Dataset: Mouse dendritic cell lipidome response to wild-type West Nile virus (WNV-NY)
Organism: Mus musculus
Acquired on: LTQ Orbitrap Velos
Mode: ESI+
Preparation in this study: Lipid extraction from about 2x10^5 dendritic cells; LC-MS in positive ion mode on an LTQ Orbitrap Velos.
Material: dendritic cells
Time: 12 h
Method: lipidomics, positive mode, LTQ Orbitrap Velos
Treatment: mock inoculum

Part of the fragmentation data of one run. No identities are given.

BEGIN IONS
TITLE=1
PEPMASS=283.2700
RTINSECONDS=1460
135.1263 94
151.1064 123
165.0900 91
177.0517 205
199.1930 98
213.2053 85
227.1062 161
233.2508 94
241.0888 124
247.2261 631
248.2963 114
251.2903 129
265.2126 999
266.2198 277
END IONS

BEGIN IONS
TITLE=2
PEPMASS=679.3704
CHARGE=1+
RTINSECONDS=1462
352.3408 181
401.2174 179
450.9748 275
476.3392 217
534.5972 192
549.1882 231
575.4960 185
621.3201 406
623.2929 601
643.3231 250
661.5395 999
662.6112 956
668.0911 269
670.4384 190
END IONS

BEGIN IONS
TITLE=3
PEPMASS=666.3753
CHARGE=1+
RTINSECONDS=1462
271.2083 68
279.1169 88
335.1800 114
433.1581 49
453.1268 63
509.1896 380
565.2532 161
621.3158 999
END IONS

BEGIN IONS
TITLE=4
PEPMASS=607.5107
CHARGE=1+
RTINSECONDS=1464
271.2505 192
273.2049 204
279.1389 152
280.1857 237
336.1924 322
337.2335 358
413.2714 207
433.2035 149
495.3152 261
549.4703 181
551.2306 999
552.2053 221
589.4482 669
590.4600 316
END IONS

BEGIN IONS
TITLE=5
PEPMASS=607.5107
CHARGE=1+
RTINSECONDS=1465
215.0363 117
280.1697 186
335.0561 174
336.1269 239
337.2678 133
433.9415 165
495.2882 153
549.3196 157
551.3080 999
571.8405 198
589.4531 685
590.4573 338
595.8499 213
598.8190 198
END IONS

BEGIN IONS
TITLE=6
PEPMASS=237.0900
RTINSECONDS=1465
116.9691 696
134.9798 119
195.0379 999
219.2128 125
237.0860 138
END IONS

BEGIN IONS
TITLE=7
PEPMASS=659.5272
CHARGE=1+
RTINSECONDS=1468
155.0603 152
172.0245 414
188.1093 191
283.3263 102
503.5935 109
601.5953 94
603.4113 253
614.3481 164
624.6124 124
633.4686 106
641.4035 357
642.4146 999
643.3330 98
650.8010 305
END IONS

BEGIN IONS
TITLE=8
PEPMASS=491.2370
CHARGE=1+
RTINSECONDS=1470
401.6679 40
403.3632 54
428.4334 63
435.1479 950
436.1949 41
445.2863 104
446.3934 53
447.3569 103
449.2287 79
456.5001 180
459.3236 141
473.4599 999
474.4780 388
475.2615 67
END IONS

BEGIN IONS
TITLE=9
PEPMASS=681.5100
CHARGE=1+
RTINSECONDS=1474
195.0585 839
294.3373 260
311.2762 227
546.0363 263
547.3713 263
579.8475 224
621.2316 389
622.4034 747
623.7927 311
635.5315 276
645.3862 403
663.5558 531
664.4351 999
670.0466 750
END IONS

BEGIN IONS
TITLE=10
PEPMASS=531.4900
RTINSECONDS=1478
375.1750 579
431.2384 999
487.3016 682
END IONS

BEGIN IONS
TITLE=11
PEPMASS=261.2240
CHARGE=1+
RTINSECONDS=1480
121.0430 51
135.0645 84
147.0599 55
149.0935 125
159.0952 42
161.0787 64
163.0952 146
173.1220 43
177.1069 70
187.1787 58
233.2535 44
243.1586 999
END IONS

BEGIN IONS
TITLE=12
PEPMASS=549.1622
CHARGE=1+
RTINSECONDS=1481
116.9536 999
433.2555 56
443.1660 71
477.4810 41
493.2310 195
531.4565 51
END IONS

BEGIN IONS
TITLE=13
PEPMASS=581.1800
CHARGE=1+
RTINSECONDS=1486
117.0112 999
118.0145 247
119.0153 96
393.0902 62
435.1638 61
525.1846 138
551.1685 145
END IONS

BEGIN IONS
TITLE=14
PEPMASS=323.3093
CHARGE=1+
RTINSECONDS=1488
109.1025 65
221.2202 46
225.1731 47
253.2905 63
263.1714 74
267.2838 52
277.3257 91
278.2638 665
282.1106 143
287.2833 120
291.2287 87
295.3156 59
305.2657 999
306.0925 43
END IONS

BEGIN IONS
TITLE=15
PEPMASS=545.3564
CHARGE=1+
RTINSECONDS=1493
266.1969 84
412.6907 62
435.4337 62
469.6561 85
473.8544 147
482.4904 123
485.4102 103
486.2371 999
487.0755 76
489.3030 172
500.1053 99
517.4480 79
527.5359 464
528.3890 135
END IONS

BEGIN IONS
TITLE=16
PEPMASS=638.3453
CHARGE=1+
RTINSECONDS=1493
393.0900 77
394.0935 69
525.1846 98
526.1880 275
581.2477 151
582.2513 999
END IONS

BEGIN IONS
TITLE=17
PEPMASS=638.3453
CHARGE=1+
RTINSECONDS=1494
581.2123 161
582.2460 999
583.2316 98
621.3400 186
END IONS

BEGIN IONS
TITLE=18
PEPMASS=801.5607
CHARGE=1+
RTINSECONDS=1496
203.1190 55
219.1370 999
560.1084 42
728.3727 106
783.7056 82
784.5641 270
END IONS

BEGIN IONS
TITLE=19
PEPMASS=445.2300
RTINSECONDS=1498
109.0096 58
154.9794 45
161.1151 35
175.0355 85
224.9995 254
239.0164 699
240.0214 36
281.1399 45
337.1625 229
427.3270 147
429.1125 95
445.2333 999
END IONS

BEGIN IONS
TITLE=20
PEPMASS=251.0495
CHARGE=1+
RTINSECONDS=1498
117.1076 67
125.1333 65
135.1154 62
137.1176 130
149.1550 51
163.1741 121
167.1500 96
175.0300 377
195.2112 110
207.1937 89
215.2445 154
233.2740 999
END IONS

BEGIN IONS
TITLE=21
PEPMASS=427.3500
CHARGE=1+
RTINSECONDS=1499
95.0865 50
109.1024 52
123.1180 44
219.2128 90
237.2237 147
265.2186 146
283.2294 453
301.2402 999
337.2770 323
355.2876 497
371.1229 78
END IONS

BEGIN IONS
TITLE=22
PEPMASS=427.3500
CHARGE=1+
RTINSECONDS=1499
283.1622 77
337.2503 86
355.2605 999
409.3183 502
END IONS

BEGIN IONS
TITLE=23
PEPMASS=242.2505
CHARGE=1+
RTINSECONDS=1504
102.1188 589
116.1589 357
158.2010 225
170.8589 166
172.1437 182
182.1953 204
185.1177 254
186.2063 459
188.1897 504
192.1748 195
196.1746 142
206.2431 382
210.1956 437
224.2778 999
END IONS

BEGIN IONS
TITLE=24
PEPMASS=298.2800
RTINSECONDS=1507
239.1498 136
263.1913 83
280.2481 198
281.1882 999
END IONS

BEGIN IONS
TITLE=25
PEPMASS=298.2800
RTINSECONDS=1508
239.1825 149
245.2165 41
263.2115 89
280.2776 217
281.2308 999
END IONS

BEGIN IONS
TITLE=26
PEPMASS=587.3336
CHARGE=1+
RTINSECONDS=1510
339.3766 159
340.4177 296
341.3108 253
500.3434 184
511.2528 190
524.2095 204
529.2748 999
531.3564 224
535.8217 92
544.2151 111
552.4437 95
569.4653 827
570.4491 283
578.5941 134
END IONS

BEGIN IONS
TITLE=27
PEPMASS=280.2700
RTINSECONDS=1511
192.1536 47
245.1929 405
262.2539 157
263.2255 999
END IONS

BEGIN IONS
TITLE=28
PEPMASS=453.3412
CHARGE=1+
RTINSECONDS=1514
151.0626 84
205.2001 69
223.0242 121
255.1644 80
279.1722 67
389.2115 94
397.0745 587
398.2744 90
407.3276 994
408.2947 108
409.4507 239
435.3149 920
436.2308 78
453.3438 999
END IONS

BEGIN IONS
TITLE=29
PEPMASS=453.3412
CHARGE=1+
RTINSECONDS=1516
151.0554 70
175.1888 65
193.1010 73
205.1443 67
223.0879 168
259.1021 76
389.3399 79
396.9926 622
397.9953 63
407.3062 999
408.3118 96
409.3312 227
435.2811 878
436.2930 88
END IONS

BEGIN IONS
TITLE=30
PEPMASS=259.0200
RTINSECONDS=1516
113.0010 305
117.0112 901
135.0220 47
147.0220 999
165.0328 466
177.0328 144
192.9678 62
229.0049 112
END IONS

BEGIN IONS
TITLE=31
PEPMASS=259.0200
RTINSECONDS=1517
113.0740 47
146.9832 999
164.9620 171
175.1088 87
178.9874 68
192.9971 182
228.9695 117
241.1297 159
END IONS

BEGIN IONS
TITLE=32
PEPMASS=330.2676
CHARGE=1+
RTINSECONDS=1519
253.0222 49
312.2899 108
313.2020 999
313.9561 77
END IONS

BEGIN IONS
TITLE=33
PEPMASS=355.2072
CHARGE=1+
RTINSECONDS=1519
149.0375 22
159.0221 167
215.0852 273
225.0696 11
269.1324 12
283.2294 22
285.0125 31
301.2403 48
355.2064 999
END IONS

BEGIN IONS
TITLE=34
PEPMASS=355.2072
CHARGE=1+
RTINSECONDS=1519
149.0046 63
158.9412 321
213.0032 43
215.0008 999
263.2021 51
266.9613 61
269.0771 46
281.2166 69
282.2477 74
283.1873 901
299.1432 101
337.2709 530
355.2101 106
END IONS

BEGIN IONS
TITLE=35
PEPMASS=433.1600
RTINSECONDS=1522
98.9852 21
147.1183 46
151.0171 6
163.0171 6
189.1655 12
210.9523 5
215.1452 14
223.0540 19
226.9891 8
244.9998 105
279.1171 21
321.0318 45
377.0952 87
433.1582 999
END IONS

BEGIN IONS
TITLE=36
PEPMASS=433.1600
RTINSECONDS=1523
215.0760 78
223.0671 82
244.9699 76
279.0549 247
320.9998 346
335.1769 117
377.1088 999
415.2845 114
416.3334 67
END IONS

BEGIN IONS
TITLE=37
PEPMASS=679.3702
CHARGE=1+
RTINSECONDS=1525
184.1091 155
194.1074 132
335.1218 133
352.3475 145
468.1117 188
524.3198 171
578.4041 320
594.4760 122
615.1723 152
621.3592 143
623.2979 884
661.5037 486
662.4674 580
679.3679 999
END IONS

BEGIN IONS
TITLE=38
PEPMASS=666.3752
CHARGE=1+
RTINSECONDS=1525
271.2082 63
279.1171 90
335.1802 109
433.1590 43
453.1273 70
509.1900 384
565.2534 165
621.3161 999
END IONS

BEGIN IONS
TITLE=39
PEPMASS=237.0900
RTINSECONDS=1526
116.9693 719
134.9800 125
195.0382 999
237.0863 155
END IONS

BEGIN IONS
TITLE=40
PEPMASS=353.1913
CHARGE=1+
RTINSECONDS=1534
83.0208 712
158.9550 310
197.1012 48
210.9962 164
215.0070 208
223.0697 49
245.2581 97
263.1991 384
281.1656 999
297.0817 365
299.1890 95
334.3254 62
335.2756 772
336.3134 308
END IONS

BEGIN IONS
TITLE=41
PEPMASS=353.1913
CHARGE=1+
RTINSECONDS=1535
83.0604 706
158.9557 323
210.9832 163
215.0168 280
223.0476 50
245.2020 61
263.1912 331
281.1701 999
297.0424 309
299.1953 116
317.2766 54
334.3732 97
335.2881 701
336.2623 324
END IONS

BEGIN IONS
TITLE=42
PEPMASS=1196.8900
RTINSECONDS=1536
291.2569 294
349.3016 177
407.2336 293
465.3933 157
523.4872 183
581.4546 93
639.5739 141
697.5920 191
755.6633 119
773.6539 94
813.6371 83
1045.8070 74
1178.5358 64
1179.8990 999
END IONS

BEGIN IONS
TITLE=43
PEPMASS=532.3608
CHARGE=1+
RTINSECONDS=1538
375.1758 966
431.2389 999
487.3019 425
532.3580 72
END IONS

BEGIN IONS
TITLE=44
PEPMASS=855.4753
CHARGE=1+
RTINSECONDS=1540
614.1776 162
670.2408 738
726.2610 999
END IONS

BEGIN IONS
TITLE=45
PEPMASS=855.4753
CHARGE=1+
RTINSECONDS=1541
614.2081 159
670.1898 815
725.5343 153
726.2983 999
726.9211 47
END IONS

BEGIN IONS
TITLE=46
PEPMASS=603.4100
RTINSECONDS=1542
283.2825 41
545.3463 999
585.4433 87
END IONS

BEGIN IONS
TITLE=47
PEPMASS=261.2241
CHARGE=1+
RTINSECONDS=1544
121.1154 44
135.0827 75
147.1048 49
149.0994 104
159.2044 41
161.1160 67
163.1232 141
173.0959 72
177.1414 84
187.1544 42
233.2168 52
243.1867 999
END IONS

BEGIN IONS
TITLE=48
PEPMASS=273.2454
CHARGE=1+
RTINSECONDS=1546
135.0447 67
161.1933 107
175.1134 73
193.1245 65
201.1641 172
203.1512 127
213.0921 80
215.2711 110
217.2050 314
231.1516 123
241.1357 159
245.2442 334
255.2913 999
256.2809 100
END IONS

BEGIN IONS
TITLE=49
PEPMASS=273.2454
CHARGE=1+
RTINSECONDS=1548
149.1212 128
163.2117 90
173.1516 92
175.1317 104
189.1206 81
191.1988 80
201.2065 78
215.1952 93
217.1657 366
231.2553 82
241.0910 130
245.1379 160
255.2017 999
256.0766 91
END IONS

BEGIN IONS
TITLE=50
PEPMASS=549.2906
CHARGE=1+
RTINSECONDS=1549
117.0656 429
255.2922 111
283.3081 153
344.0612 155
435.2923 296
459.4656 148
489.3472 133
491.4352 304
493.2453 490
505.4270 88
531.4995 999
532.4630 232
533.1132 113
540.9998 229
END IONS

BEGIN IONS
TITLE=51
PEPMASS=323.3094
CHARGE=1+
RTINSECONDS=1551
123.1280 54
137.1580 50
165.2076 77
177.1709 98
191.1543 65
193.0573 70
249.1782 78
253.1786 71
267.0056 88
278.2070 999
279.2028 75
287.3267 214
305.2615 918
306.1691 55
END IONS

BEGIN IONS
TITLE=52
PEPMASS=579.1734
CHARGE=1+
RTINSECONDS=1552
279.1396 48
335.1761 80
391.0536 222
433.1986 120
467.0434 132
523.1354 378
549.1855 999
END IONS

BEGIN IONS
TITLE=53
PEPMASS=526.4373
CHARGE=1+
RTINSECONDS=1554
327.1881 999
339.3141 181
340.3231 58
507.5419 63
508.5206 104
509.4127 632
END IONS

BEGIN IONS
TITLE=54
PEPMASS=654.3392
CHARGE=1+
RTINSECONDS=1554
112.1251 66
133.0867 77
270.0191 74
311.2936 78
353.0221 217
409.0860 171
410.0903 130
418.3873 64
541.1815 131
542.1843 560
581.2437 131
597.2365 159
598.2456 999
628.2336 62
END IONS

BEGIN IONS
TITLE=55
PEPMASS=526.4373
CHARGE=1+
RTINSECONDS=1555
327.1715 999
339.2849 160
340.2740 63
507.5475 67
508.5433 95
509.3903 599
END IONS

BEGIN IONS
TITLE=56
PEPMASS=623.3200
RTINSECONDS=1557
272.2435 90
273.2643 42
335.0986 69
336.1680 116
337.1469 71
361.1314 58
417.1565 486
433.1293 165
434.1359 234
435.1867 101
510.1909 172
511.1947 321
566.3206 296
567.2512 999
END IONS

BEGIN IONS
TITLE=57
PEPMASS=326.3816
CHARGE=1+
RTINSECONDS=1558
170.8376 51
197.0954 49
211.1320 60
221.2061 73
225.2399 59
251.0198 134
273.1635 112
291.1629 445
308.3427 690
309.2961 999
END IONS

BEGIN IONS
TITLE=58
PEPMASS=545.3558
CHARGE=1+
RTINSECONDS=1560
292.2268 106
317.1927 52
388.3162 46
457.1775 55
473.5628 82
485.2469 60
486.3274 172
489.2670 949
490.2034 48
500.5030 146
503.4012 58
510.5132 75
527.3154 704
528.4507 999
END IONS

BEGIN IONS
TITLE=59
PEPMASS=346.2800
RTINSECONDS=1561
91.0557 105
93.0712 153
108.0455 388
117.0706 135
119.0865 117
121.1026 137
204.0974 120
215.8416 116
298.3130 236
328.2820 117
346.2789 999
END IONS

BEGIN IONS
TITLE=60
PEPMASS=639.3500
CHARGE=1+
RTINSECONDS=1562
231.0435 249
287.1067 128
353.1901 53
393.0916 50
394.0920 71
395.0952 60
433.1585 73
467.1395 68
523.2061 128
526.1885 117
527.1960 262
565.2188 86
582.2509 212
583.2573 999
END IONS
